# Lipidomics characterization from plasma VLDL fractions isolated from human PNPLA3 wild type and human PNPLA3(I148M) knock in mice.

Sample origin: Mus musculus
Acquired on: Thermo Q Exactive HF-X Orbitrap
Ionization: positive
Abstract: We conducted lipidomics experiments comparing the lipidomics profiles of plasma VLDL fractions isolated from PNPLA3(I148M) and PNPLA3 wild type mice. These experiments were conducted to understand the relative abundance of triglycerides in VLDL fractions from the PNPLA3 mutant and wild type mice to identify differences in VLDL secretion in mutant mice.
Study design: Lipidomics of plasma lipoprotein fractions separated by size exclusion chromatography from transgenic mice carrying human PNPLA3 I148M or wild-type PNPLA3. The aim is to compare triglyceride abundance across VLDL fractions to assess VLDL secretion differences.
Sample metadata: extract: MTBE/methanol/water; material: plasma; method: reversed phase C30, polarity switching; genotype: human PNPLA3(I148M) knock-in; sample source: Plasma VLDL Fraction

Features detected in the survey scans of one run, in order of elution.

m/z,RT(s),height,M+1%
814.716,878,2.9e5,-
743.677,878,2.5e5,-
313.162,878,1.5e5,-
818.607,881,7.1e5,54
770.691,881,1.9e5,-
605.599,881,1.5e5,-
601.473,881,1.5e5,-
647.559,882,5.1e5,39
560.525,882,2.2e5,-
248.045,882,2.0e5,-
384.347,882,1.7e5,-
283.187,882,1.7e5,-
684.557,883,2.6e5,53
625.577,883,2.0e5,-
283.213,883,1.5e5,-
392.288,883,1.5e5,-
241.070,885,1.4e5,-
315.123,886,1.5e5,-
494.476,887,1.8e5,-
293.172,887,1.6e5,-
356.285,888,1.4e5,-
335.219,888,1.4e5,-
549.537,889,3.7e5,-
311.183,889,1.9e5,-
771.639,889,1.7e5,-
329.029,889,1.5e5,-
848.617,890,6.9e5,59
226.174,891,5.5e5,-
822.636,892,2.6e5,63
748.586,892,2.5e5,47
541.451,892,1.7e5,-
796.622,892,5.3e5,57
824.616,892,4.5e5,-
745.623,892,2.2e5,-
703.541,892,1.6e5,-
718.576,893,3.3e5,46
532.531,893,1.6e5,-
839.635,895,1.7e5,-
744.592,897,3.1e5,41
393.335,897,2.4e5,-
256.087,897,2.0e5,-
550.540,898,1.7e5,-
351.330,899,1.6e5,-
274.201,900,1.6e5,-
245.172,900,1.6e5,-
452.358,901,1.4e5,-
203.150,902,2.5e5,-
659.605,902,2.0e5,-
797.658,902,1.9e5,-
333.240,904,1.5e5,-
299.110,907,4.7e5,-
226.012,909,1.7e5,-
794.607,909,5.6e5,56
242.035,909,2.5e5,-
660.558,909,2.4e5,58
688.521,909,2.3e5,-
790.614,909,2.0e5,-
719.651,909,1.6e5,-
452.358,909,1.6e5,-
256.087,909,1.5e5,-
257.136,910,1.7e5,-
293.172,910,1.5e5,-
241.096,910,1.4e5,-
258.156,911,1.4e5,-
233.079,914,3.6e5,-
770.570,916,1.8e5,-
429.319,916,1.4e5,-
420.332,917,1.6e5,-
773.626,917,1.4e5,-
281.172,919,1.5e5,-
453.326,920,1.8e5,-
770.607,925,1.8e5,-
838.633,928,7.4e5,68
256.087,928,1.4e5,-
414.270,929,1.7e5,-
331.209,931,1.5e5,-
295.224,931,1.4e5,-
262.113,932,1.7e5,-
288.922,933,1.9e5,-
641.512,933,1.6e5,-
636.557,934,5.3e5,43
267.157,934,1.6e5,-
258.156,934,1.5e5,-
637.625,934,1.4e5,-
766.612,936,1.4e5,-
1033.889,937,2.4e5,64
224.150,937,1.8e5,-
1011.908,938,2.5e5,75
614.551,938,2.7e5,-
636.532,938,2.3e5,-
210.160,938,1.6e5,-
297.167,939,1.7e5,-
295.249,939,1.6e5,-
862.633,940,5.1e5,58
323.219,941,1.4e5,-
728.560,942,3.6e5,47
784.584,942,1.7e5,-
323.183,942,1.6e5,-
557.446,942,1.6e5,-
337.105,943,7.7e5,-
283.213,943,1.7e5,-
226.099,943,1.7e5,-
641.598,944,3.6e5,48
658.626,946,5.2e5,41
643.611,946,1.9e5,-
240.171,946,1.4e5,-
774.629,946,1.4e5,-
621.630,946,2.2e5,-
605.599,946,1.8e5,-
224.946,946,1.5e5,-
663.581,947,6.3e5,50
343.045,947,1.4e5,-
827.635,948,2.1e5,-
252.145,948,1.7e5,-
541.451,948,1.5e5,-
743.679,948,1.5e5,-
780.591,949,1.9e5,-
369.298,949,1.7e5,-
833.651,950,2.5e5,57
746.661,950,2.1e5,-
770.691,950,2.0e5,-
759.674,950,1.9e5,-
726.611,950,1.7e5,-
452.358,950,1.6e5,-
689.644,950,1.4e5,-
826.632,951,2.6e5,-
632.583,951,1.9e5,-
338.108,952,2.0e5,-
730.661,952,1.8e5,-
740.579,952,1.7e5,-
1021.832,954,1.8e5,-
747.523,954,1.8e5,-
748.523,954,1.6e5,-
229.105,954,1.4e5,-
299.258,954,3.6e5,-
346.333,954,3.3e5,-
570.548,954,3.0e5,-
506.513,955,2.2e5,-
786.688,955,2.1e5,-
725.688,955,1.5e5,-
243.019,955,1.4e5,-
265.004,956,1.8e5,-
665.599,956,1.6e5,-
751.633,956,1.6e5,-
730.575,957,7.1e5,52
578.660,960,1.6e5,-
256.087,960,1.5e5,-
535.502,965,2.6e5,-
280.176,966,1.4e5,-
565.567,969,6.5e5,40
587.550,969,5.7e5,42
513.420,970,1.5e5,-
266.197,973,1.7e5,-
281.172,973,1.5e5,-
716.553,975,1.4e5,-
257.172,976,1.7e5,-
413.324,976,1.4e5,-
244.141,978,1.8e5,-
275.117,979,1.4e5,-
327.202,980,1.5e5,-
209.165,983,1.5e5,-
588.557,986,3.0e5,35
846.639,986,2.3e5,-
830.607,986,2.0e5,-
315.123,986,1.7e5,-
593.512,986,1.5e5,-
573.901,986,3.4e5,-
506.473,986,3.3e5,52
569.907,986,2.2e5,-
295.224,986,1.4e5,-
276.119,989,2.7e5,-
505.510,991,5.0e5,-
297.204,993,1.7e5,-
802.633,993,5.2e5,48
648.572,993,4.3e5,46
840.648,993,1.9e5,-
987.895,993,1.5e5,-
610.520,998,2.1e5,-
512.301,998,1.6e5,-
848.654,1000,3.5e5,59
782.607,1000,2.7e5,50
638.573,1000,2.1e5,-
822.638,1002,1.4e5,-
719.651,1003,1.5e5,-
748.622,1004,1.7e5,-
229.105,1005,1.5e5,-
850.668,1007,1.8e5,-
774.637,1008,3.4e5,57
372.280,1008,1.6e5,-
258.156,1008,1.5e5,-
277.069,1008,1.7e5,-
293.209,1008,1.5e5,-
551.241,1010,1.6e5,-
331.209,1011,1.6e5,-
263.187,1011,1.5e5,-
267.157,1012,1.8e5,-
542.427,1012,1.4e5,-
213.171,1014,1.8e5,-
780.591,1015,3.8e5,71
665.600,1015,1.8e5,-
